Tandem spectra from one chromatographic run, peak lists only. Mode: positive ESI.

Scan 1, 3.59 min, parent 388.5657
370.1681  59
370.1353  40
367.1136  49
353.2090  100
340.2006  11
335.1921  27
287.2018  66
279.1189  53
260.1826  15
248.0611  36
245.1861  21
237.1645  58
234.9478  58
233.1578  53
228.1188  32
222.1388  66
217.0779  67
208.1104  79
206.1400  55
193.0502  43
163.1107  53
146.1236  30
133.0865  76

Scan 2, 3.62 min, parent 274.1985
274.1996  100
257.1573  2
219.1380  8
211.1456  2
189.1308  24
188.1538  7
188.1257  54
182.9925  2
171.1207  1
170.1090  8
144.1377  9
124.0719  9
103.0754  11
89.0559  14

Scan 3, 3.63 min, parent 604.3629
602.3632  27
601.8681  29
586.3007  41
583.2659  29
556.0321  38
545.2488  24
538.2292  25
537.7934  23
510.0822  22
507.0509  25
491.1036  27
459.2917  20
441.1642  36
421.0615  30
393.1443  26
392.0561  36
363.2604  21
361.9975  25
356.1519  24
341.2199  23
340.9242  23
337.2168  29
315.2138  33
294.0980  25
272.1004  27
265.1683  73
265.0666  24
221.1346  41
209.1380  32
207.0983  38
179.1202  36
177.1173  32
142.0945  36
133.0866  100
103.0706  41
89.0581  29

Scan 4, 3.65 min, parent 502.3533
502.3532  100
500.3458  29
500.2847  12
498.6522  22
486.3303  38
485.3230  72
474.2509  17
471.2222  12
466.8643  12
409.2829  13
402.2303  13
365.0224  15
351.2199  10
339.7297  11
296.1849  33
293.1890  11
262.1496  25
261.1340  16
249.1624  23
244.0807  15
237.0674  15
233.1774  16
229.1284  14
228.1225  39
205.1370  12
199.9792  11
191.1247  26
159.0899  16
148.1034  15
147.1016  47
147.0834  16
121.1004  10
119.0850  17
103.0830  20
89.0761  16
89.0565  40

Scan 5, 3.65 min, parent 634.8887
634.8903  30
632.0155  14
595.3098  14
571.3305  16
552.2488  18
494.9687  13
489.2139  18
473.3500  20
472.1400  14
439.3019  13
430.2956  22
422.1356  14
397.2444  16
364.8823  16
334.8087  19
332.1647  19
315.1577  17
310.2089  17
297.1232  15
293.1571  15
289.1636  17
283.1257  16
274.8279  14
267.1061  18
264.1646  17
243.1513  27
235.1217  18
233.0900  15
221.1411  31
208.1695  13
177.1159  98
147.0468  26
133.0831  100
103.0397  45
102.0667  27
89.0578  13

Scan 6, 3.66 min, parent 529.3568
529.3508  65
527.3875  25
527.2281  21
515.2420  38
513.3233  21
513.2835  21
513.1022  25
504.1573  30
494.1904  40
485.3392  41
474.2592  36
461.0330  31
453.2943  27
443.0754  56
434.9804  23
429.1565  22
395.2530  29
355.2237  29
351.2507  37
341.2325  23
311.0249  25
307.2148  22
251.1868  37
236.1105  27
235.1685  27
231.1407  28
229.1554  28
228.1110  22
219.1574  49
217.1257  24
203.1260  26
161.1099  36
147.0993  27
141.0873  33
123.0793  48
103.0739  100

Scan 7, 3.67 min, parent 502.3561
502.3524  71
500.3352  17
489.9330  23
486.3458  20
485.3348  100
472.8957  17
469.3073  12
451.7532  20
451.3044  12
420.8965  13
374.2057  13
344.0947  17
320.1826  15
298.0345  14
296.1795  20
293.2160  13
293.1746  15
253.1667  20
249.1705  23
245.1338  14
237.1710  13
235.1506  13
218.1042  19
205.1452  13
191.1273  19
188.0757  22
180.0224  13
161.1563  25
158.0784  14
156.0753  14
147.1003  58
133.0987  14
117.0899  20
103.0753  15
102.0623  15
89.0606  33

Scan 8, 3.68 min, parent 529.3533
529.3577  25
527.3875  22
526.3997  76
514.1875  16
485.3458  18
471.0772  18
462.2083  22
409.2819  15
395.1859  21
393.2052  22
368.1733  16
351.2233  20
333.9837  21
332.2155  21
323.1486  18
322.1800  16
317.7108  22
313.8783  16
293.1947  15
271.0283  26
268.1786  20
263.1268  20
223.8766  16
215.1217  17
205.1391  32
192.9424  21
191.1251  28
191.1016  20
179.1210  25
177.1108  16
156.1363  24
148.1065  21
147.1000  100
133.0906  26
124.0762  28
101.0602  28

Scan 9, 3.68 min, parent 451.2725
446.2179  10
417.7267  11
413.8408  10
413.2640  14
389.1666  10
373.1891  10
342.8842  10
309.1815  18
283.1758  10
266.1656  18
254.1476  10
243.1470  28
235.0575  10
221.1369  43
217.1339  15
205.0632  10
199.1217  41
190.1246  13
179.1079  11
177.1066  45
171.0767  13
166.0862  10
159.0978  14
157.0852  12
146.0908  15
137.0751  14
134.0849  13
133.0866  69
131.0653  20
128.0702  12
124.0823  15
111.0760  15
105.0576  14
102.0667  19
90.0629  18
89.0599  100

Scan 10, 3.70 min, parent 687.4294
684.3646  25
683.3561  26
681.9006  40
681.3840  37
679.4226  29
678.9277  54
667.3036  32
666.3541  38
643.2159  26
643.1199  27
636.8959  32
625.3566  29
612.2570  33
601.6765  39
567.3253  40
555.7316  29
405.1370  30
397.1198  36
384.2379  64
371.2127  27
333.2753  37
305.1509  26
295.6954  30
293.1988  34
285.1798  29
228.1150  35
221.1421  78
204.0576  30
177.1106  100
155.0916  48
133.0855  65
131.0711  32
124.0849  40
99.0429  35
95.0476  44
89.0605  34

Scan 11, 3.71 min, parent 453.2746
448.3320  12
437.4283  19
435.2805  14
434.1913  11
419.1059  13
401.2300  12
391.1914  18
369.0489  14
365.1320  15
362.2321  12
353.2042  13
333.2116  23
326.9662  15
309.1846  15
307.1938  21
289.0045  15
283.1708  14
277.1820  11
276.1562  20
265.1594  13
263.1461  21
221.1352  29
220.1251  13
214.1287  20
210.1114  17
199.1244  23
193.0452  23
177.1125  87
168.1090  18
159.0996  24
133.0851  100
117.0904  14
103.0732  18
103.0368  39
90.0643  15
89.0585  60

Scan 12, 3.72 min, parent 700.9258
699.3818  50
698.8707  25
697.9054  22
697.4503  20
691.3883  21
688.8710  51
681.3896  19
644.0056  39
537.1701  17
521.5797  25
485.2922  20
479.6816  24
470.7866  27
463.0281  21
450.2755  26
429.2238  24
414.0477  26
387.1428  18
371.2209  16
349.2272  20
346.1571  16
306.1878  17
296.6936  22
296.1226  24
274.1771  30
232.1265  29
221.1412  30
178.1138  22
177.0956  22
175.0923  24
146.0958  29
133.0850  100
131.0720  45
90.9747  16
89.0576  18
87.0343  21

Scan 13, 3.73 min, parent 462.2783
443.2648  12
407.1045  13
403.2233  9
385.1165  10
383.0127  15
363.1426  9
362.9612  16
361.1400  10
356.8809  9
347.9995  10
333.2271  12
329.1196  10
324.1289  10
315.1325  9
310.0284  11
280.9255  12
279.0361  8
271.1224  9
266.1662  24
265.1541  11
254.0133  13
240.1110  15
235.1164  14
221.1362  32
219.1148  13
215.1759  9
186.0241  8
178.0476  9
177.1109  52
165.0882  12
163.0851  9
155.0988  39
133.0850  100
131.0896  12
117.0923  15
89.0600  46

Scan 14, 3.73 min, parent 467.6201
465.3603  16
460.2818  19
453.2710  30
435.2621  25
429.1822  19
411.2198  19
393.2108  14
371.1368  15
353.2087  28
349.1750  16
347.6944  26
347.0826  17
342.2098  14
309.6970  16
303.1729  22
265.1626  29
259.2079  18
239.0653  18
237.1265  18
221.1340  91
215.1299  28
210.1135  16
207.1213  17
199.1185  32
191.0921  18
177.1092  42
176.1166  18
171.1034  14
156.0830  16
139.1109  15
134.0904  33
133.1521  18
133.0839  100
124.0802  21
102.0672  17
89.0589  53

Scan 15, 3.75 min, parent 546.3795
544.3790  100
544.2701  29
543.2739  54
540.0425  27
536.7745  44
536.0114  56
535.2455  49
530.3439  49
476.0019  36
475.0906  43
468.1841  37
462.1706  31
431.0034  33
425.2577  36
413.9946  27
382.2400  38
356.0243  65
306.1942  45
253.1672  47
249.0387  43
228.1348  48
220.8955  40
201.9712  42
191.1271  30
190.1127  44
189.1217  34
177.1094  82
164.9232  70
156.1012  59
156.0743  35
147.1010  64
147.0684  39
134.0850  28
131.0733  46
101.0623  65
91.0774  51

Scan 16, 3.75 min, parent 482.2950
480.3402  20
473.2783  26
419.1990  22
415.2558  19
397.2419  17
375.1920  23
373.1735  17
371.2248  19
368.2322  25
316.1336  21
310.1951  18
278.0858  22
277.1352  15
275.1066  24
274.1816  18
269.1014  25
265.1682  39
245.8455  25
245.1368  17
243.1414  24
232.1281  24
221.1381  79
209.9754  18
195.1262  17
189.0741  22
188.1020  23
177.1749  21
177.1104  100
133.0809  60
131.0888  22
130.0883  19
117.0912  22
103.0295  21
102.0679  31
89.0616  44

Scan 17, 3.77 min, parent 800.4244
800.4260  100
798.4414  4
796.5331  4
795.8716  6
784.4124  8
783.3954  5
780.4651  5
758.9211  4
621.3066  6
591.4265  4
548.6339  5
523.1801  5
498.3194  5
427.1850  5
421.1956  4
402.2809  4
380.1533  4
369.1587  9
359.1563  4
326.1356  5
325.1189  4
281.0954  3
237.1118  4
237.0720  44
228.1147  5
227.1224  4
195.0491  5
194.0525  6
193.1385  5
193.0484  57
188.1273  5
177.1142  6
175.1079  4
150.0482  5
133.0871  4
131.0621  4

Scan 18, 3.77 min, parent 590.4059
590.4130  100
588.4020  27
587.3253  8
576.9479  12
574.8154  8
573.3693  21
555.1259  11
553.2432  8
550.3046  15
549.0754  12
515.3489  9
503.9607  8
501.3041  8
450.1246  9
445.2610  10
389.1900  9
384.2265  10
320.1239  8
309.0034  12
307.1753  11
293.1237  12
291.0659  10
261.0742  9
251.1374  15
240.8610  13
228.1209  13
225.0997  14
191.1269  18
177.1084  64
147.0996  13
145.0452  14
133.1200  11
133.0961  14
133.0890  11
117.0925  11
103.0359  15

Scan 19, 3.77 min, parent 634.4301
634.4395  100
619.3465  7
618.4883  7
618.4147  19
617.4193  19
616.3190  9
606.4834  9
553.3134  10
506.2518  10
471.5742  10
470.2914  10
466.1770  8
463.7657  11
459.2696  11
443.8860  8
409.2704  8
385.1862  8
374.1796  9
367.1342  8
335.2303  9
307.2075  7
293.2041  7
281.0153  8
270.0873  8
235.1601  9
233.1366  7
212.0305  11
191.1247  16
177.1123  16
175.0983  9
169.0882  11
153.0398  9
147.1065  10
133.0879  23
103.0743  10
89.0597  10

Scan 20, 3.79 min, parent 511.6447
507.2877  11
497.3231  8
497.2846  14
483.1532  8
439.2498  12
437.2336  8
415.2409  8
376.1440  7
371.2437  8
353.2129  11
339.2115  9
327.2029  12
310.1332  8
309.6923  7
309.1890  9
296.2009  9
265.1642  16
263.1429  15
232.1310  9
221.8436  8
221.1974  11
221.1392  44
200.1284  8
199.1250  25
179.1247  10
177.1425  10
177.1103  65
159.0482  7
155.0979  25
135.1039  8
134.0924  23
133.0858  100
131.0711  8
111.0711  8
103.0446  7
89.0598  33

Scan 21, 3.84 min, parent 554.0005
549.9831  6
548.6631  6
548.3258  8
547.0068  13
546.6732  10
534.8092  6
469.7524  6
397.2392  12
353.8210  7
351.8777  6
309.1925  6
265.1619  29
254.1472  6
243.1494  11
232.1287  6
221.1348  20
210.1176  9
200.1315  6
199.1241  24
178.1145  6
177.1369  9
177.1096  57
175.0992  7
168.1078  15
166.0886  6
155.0979  12
135.0982  6
134.0898  10
133.0861  100
131.0735  11
124.0782  10
118.0953  8
117.0904  9
102.0656  8
89.0589  66
80.0551  6

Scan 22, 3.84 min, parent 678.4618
678.4608  100
676.4510  8
676.4010  12
666.3840  10
662.4673  15
661.4225  14
659.2142  8
658.9663  8
622.0434  6
597.9734  11
575.2888  6
563.1902  15
541.3904  6
518.0931  10
516.2751  12
509.1725  7
504.3555  10
440.2973  9
425.3170  11
396.2244  7
385.7420  7
376.2159  10
367.1795  8
348.1415  10
311.2122  8
308.1858  9
295.1544  12
283.1004  8
279.1886  8
251.1233  11
249.1896  12
201.0950  11
173.0806  11
143.1094  14
103.0758  15
89.0575  10

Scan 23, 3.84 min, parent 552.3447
548.3517  6
547.3386  4
546.6736  5
527.4792  4
486.2959  5
485.3041  4
438.2584  4
371.2299  4
353.2148  10
309.1912  7
298.1590  6
265.1638  8
253.1358  4
243.1499  19
239.1432  6
235.1210  5
223.1516  4
222.1520  9
221.1377  32
203.0722  4
199.1277  20
198.0444  4
177.1114  93
175.0914  5
166.0888  7
155.0981  23
146.0930  15
135.1013  4
134.0908  8
133.0857  100
131.0720  9
124.0787  16
117.0881  8
102.0665  7
90.0657  5
89.0589  65

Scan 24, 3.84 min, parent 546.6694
544.4000  8
540.9454  6
535.5508  6
509.1096  5
491.6012  8
474.2487  5
468.0869  7
419.2309  5
353.2149  10
309.1847  13
307.1715  9
297.1519  8
295.6918  7
287.1828  6
279.1413  6
252.1647  8
245.1356  8
243.1530  11
221.1410  37
219.1187  7
203.1287  12
199.1235  25
179.1160  6
177.1114  55
176.1036  6
175.1040  6
168.1048  5
157.1048  7
155.0995  17
138.0268  6
134.0876  6
133.0866  100
124.0776  6
103.0749  5
89.0576  31
87.0450  22

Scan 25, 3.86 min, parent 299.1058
297.1307  70
297.0337  41
271.0716  29
257.2480  87
240.1994  100
235.2389  43
210.1415  20
183.9664  45
179.1044  43
173.0102  48
161.0582  66

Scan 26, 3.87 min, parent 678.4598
678.4612  100
676.4508  11
675.7778  23
665.3622  24
661.4396  9
642.1125  20
640.1690  24
605.2041  11
601.0930  13
593.0246  6
570.3728  10
568.1851  9
559.8130  5
543.3557  28
525.2687  5
519.3167  14
514.8830  13
496.2757  16
484.1057  18
435.1996  8
412.3154  13
367.2437  22
361.3575  4
341.2007  11
317.1482  6
316.1571  11
272.0870  9
249.1324  13
246.8118  6
207.1011  21
181.0810  24
179.1054  13
133.0855  62
103.0745  21
101.0591  25

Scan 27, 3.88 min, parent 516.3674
516.3682  100
514.3566  17
501.3481  14
500.3940  12
500.3514  30
499.3441  80
484.0835  13
481.1956  14
459.2284  11
437.2755  10
435.2753  13
423.2897  10
365.2496  10
319.1641  13
307.2256  20
306.1047  12
288.9856  11
286.1746  11
277.2090  13
263.1837  21
263.1617  14
250.1605  14
247.1822  11
228.1213  17
223.1569  11
217.1071  11
205.1368  10
199.1226  17
198.0786  18
177.1123  11
168.9371  10
157.0621  18
135.0785  10
117.0890  20
101.0576  16
85.0667  17

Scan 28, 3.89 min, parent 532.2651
530.3665  20
514.2950  20
504.4066  26
432.3199  41
431.3105  74
413.2942  23
407.2670  21
397.2989  20
396.2917  18
331.1796  19
318.0528  26
314.1231  17
309.1202  41
289.1403  24
283.7930  24
259.1223  21
254.2009  39
253.1872  36
247.0951  19
228.1161  22
213.1636  23
183.1160  25
168.0724  20
157.1006  41
147.0637  93
145.0505  21
133.9691  21
133.0815  18
129.0565  100
127.0393  50
126.0509  20
121.1008  36
115.0364  17
97.0280  43
89.0608  23
85.0275  92

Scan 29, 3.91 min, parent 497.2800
494.2564  31
494.2196  28
491.2430  71
490.2930  28
489.2719  27
489.2114  30
479.1908  26
469.3131  28
463.9250  22
461.1563  24
460.1339  22
457.1833  23
454.1824  27
450.0380  23
436.9941  25
413.1419  26
370.2019  30
360.1796  22
325.1205  39
322.1046  37
281.0956  24
278.1743  24
273.1414  37
253.0750  30
237.0730  100
236.1344  23
228.1192  60
203.1668  30
198.8909  21
194.0510  55
193.0496  75
177.1149  27
147.0997  27
110.0369  34
95.0850  33
89.0587  27

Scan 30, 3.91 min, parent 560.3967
560.3985  100
558.3345  9
558.3005  13
558.2463  9
553.2990  9
544.3624  17
543.3723  47
540.9865  9
498.7278  14
475.0843  14
430.2568  10
410.2315  8
391.2187  9
391.1898  9
389.1778  11
383.2527  18
365.2531  14
361.2009  8
322.2610  14
318.0507  13
309.1185  10
307.2023  9
307.1567  11
263.1349  8
235.1529  12
228.1191  21
219.1502  12
215.0183  10
212.1486  12
209.0963  12
205.1452  14
161.1225  10
147.0999  8
133.0868  18
103.0738  20
102.0672  14

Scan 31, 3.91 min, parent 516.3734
516.3743  100
514.3499  17
500.3630  11
500.2653  12
499.3442  38
498.2525  10
483.2788  18
448.2184  9
447.1179  9
428.2691  14
413.3008  12
397.2777  9
391.2128  10
351.2529  10
339.2301  13
265.1549  12
265.1193  10
252.1965  18
251.1683  9
251.0784  12
219.1539  11
208.8183  11
206.1318  13
205.1414  11
197.0496  11
193.0449  15
176.1140  13
172.0987  13
161.1448  10
161.1172  10
147.0961  13
129.0932  9
117.0916  10
104.0794  9
102.9790  11
98.9848  13

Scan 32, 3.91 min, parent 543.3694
543.3750  44
541.2698  27
540.9431  25
540.3182  22
510.0127  25
509.0902  35
504.0831  40
498.4801  30
464.1567  27
447.0966  24
445.2737  23
432.3333  35
371.2243  22
351.2334  23
339.1310  34
337.0927  36
325.2144  25
315.1647  23
307.2044  29
253.2036  39
249.1673  93
229.1418  24
205.1394  29
201.1458  27
191.1249  49
189.1093  21
186.0381  21
161.1135  22
157.1209  25
147.1172  44
133.1171  28
133.0859  22
129.0551  26
125.0584  43
103.0735  100
101.0579  26

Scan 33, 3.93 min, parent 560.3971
560.4000  100
558.3806  15
554.5786  14
553.9962  8
552.2880  9
545.3721  13
544.3807  10
543.3719  23
542.0963  9
535.3085  16
507.2843  11
494.9198  9
494.2534  19
459.2434  8
438.2751  14
381.1570  9
356.1819  11
355.1922  11
339.2424  10
328.1753  8
317.2035  8
307.2124  14
291.1641  8
277.1431  18
267.1735  10
247.1738  10
246.0817  18
228.1253  23
226.2156  14
199.1158  11
181.0824  8
177.1127  12
175.0967  13
161.1223  20
147.1001  18
103.0762  27

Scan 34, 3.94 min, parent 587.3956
577.3494  35
553.2281  32
550.0784  57
529.3397  36
371.2331  45
370.2513  38
367.0331  32
361.2040  45
358.8931  45
322.2401  32
320.8800  41
311.2130  33
308.2188  42
307.2045  30
306.1143  33
296.0328  37
287.1283  41
286.2191  30
283.0987  43
243.1552  49
239.1561  33
236.1191  50
235.1226  55
229.1905  51
228.1179  40
222.0169  31
203.1253  41
194.1286  34
191.1330  40
185.0847  46
177.1103  100
133.0909  58
103.0784  33
101.0578  36
89.0592  32
87.0426  51

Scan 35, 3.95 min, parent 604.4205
604.4264  100
602.3393  10
588.3974  12
587.4026  27
583.2379  6
572.2883  6
569.3732  6
557.9476  6
453.2911  11
409.2844  7
400.0098  6
394.2027  6
371.2184  7
368.1384  8
352.2364  7
325.2205  7
303.1714  8
291.1623  6
274.0925  6
269.9581  6
235.1592  6
232.1362  11
228.1233  8
221.1344  8
207.0950  9
178.1294  6
177.1095  12
168.1052  6
165.1117  8
161.1136  6
148.1057  8
147.1021  20
124.0811  10
103.0713  10
89.0595  22
80.9613  10

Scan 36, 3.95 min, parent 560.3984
560.3998  100
547.2980  11
545.3954  12
544.7964  9
543.3678  31
543.2216  11
540.3021  9
525.2723  10
497.0354  9
479.1991  11
421.0971  10
416.1834  10
402.2154  13
397.9858  13
385.2527  15
374.1924  9
360.1176  17
352.2330  14
351.2410  24
321.2324  11
307.2039  13
291.1143  13
267.1782  11
263.1575  14
261.1678  12
234.1469  10
230.1593  12
219.1628  10
205.1509  10
191.1310  11
147.0999  22
133.9733  13
133.0884  21
117.0556  14
103.0767  62
101.0581  16

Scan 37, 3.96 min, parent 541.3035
541.3073  33
539.2490  14
539.2084  18
533.7929  12
521.0897  14
505.3232  14
493.0244  19
483.2401  17
482.1675  11
474.2443  13
427.2288  13
410.1575  18
400.0033  18
369.1540  25
365.2659  17
347.6881  13
341.2299  16
337.0977  13
335.2447  12
335.1138  13
300.1616  17
287.1510  15
276.1193  12
239.9437  15
238.0629  18
237.0746  46
233.0708  15
222.0141  16
221.1423  20
205.1416  11
194.1429  12
194.0533  37
193.0481  100
149.0241  36
147.1026  13
133.0843  16

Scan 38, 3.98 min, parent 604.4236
604.4234  100
602.4440  13
602.3856  9
602.3434  11
588.8181  16
588.4124  12
587.3978  29
587.0422  9
585.3329  9
570.0248  9
546.3175  12
508.2723  9
505.1284  10
475.2097  13
474.1136  8
436.8968  11
427.1411  17
423.3008  9
401.9741  10
371.1722  10
355.7762  9
355.1207  9
351.2290  10
307.2495  11
307.2117  8
272.8512  9
267.1779  9
267.1577  9
249.1630  9
207.9685  10
191.1279  43
177.1120  10
161.1173  10
147.0967  18
133.0852  28
103.0727  12

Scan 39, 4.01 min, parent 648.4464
648.4527  100
646.4503  13
646.3493  8
645.6858  9
632.4368  8
622.1483  14
592.2430  9
551.3419  11
541.2051  10
532.6428  9
493.1191  10
476.7282  10
467.2338  8
438.9342  11
429.1310  10
405.3044  9
366.0768  10
350.8917  8
350.2324  9
337.2202  9
325.0640  8
300.1087  8
243.1422  15
240.1132  12
208.1655  11
205.1445  19
184.8280  9
177.1186  10
175.1247  11
161.1238  9
147.0987  24
133.0888  17
103.0762  11
101.0597  10
89.0601  8
87.0463  10

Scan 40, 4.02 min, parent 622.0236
622.0279  100
620.4071  3
619.4001  5
618.3973  2
565.3566  3
540.0064  8
532.5259  3
513.2579  2
507.0876  2
475.9878  6
457.9786  4
414.9543  3
413.9755  4
395.9625  2
391.9722  2
352.9376  4
347.9658  2
344.1965  2
336.9429  2
331.9520  3
316.1874  3
290.9387  5
288.0681  2
269.9310  2
267.9420  3
263.1429  3
234.1348  2
228.8995  2
227.9293  3
226.9696  2
222.1762  3
199.1013  3
194.0492  3
193.0498  2
186.9580  2
179.0152  3

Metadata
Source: Homo sapiens
MS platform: maXis
Preparation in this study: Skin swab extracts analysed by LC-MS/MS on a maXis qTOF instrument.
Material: skin swab extract
Title: skin swabs
Keywords: skin swabs, lesions
Repository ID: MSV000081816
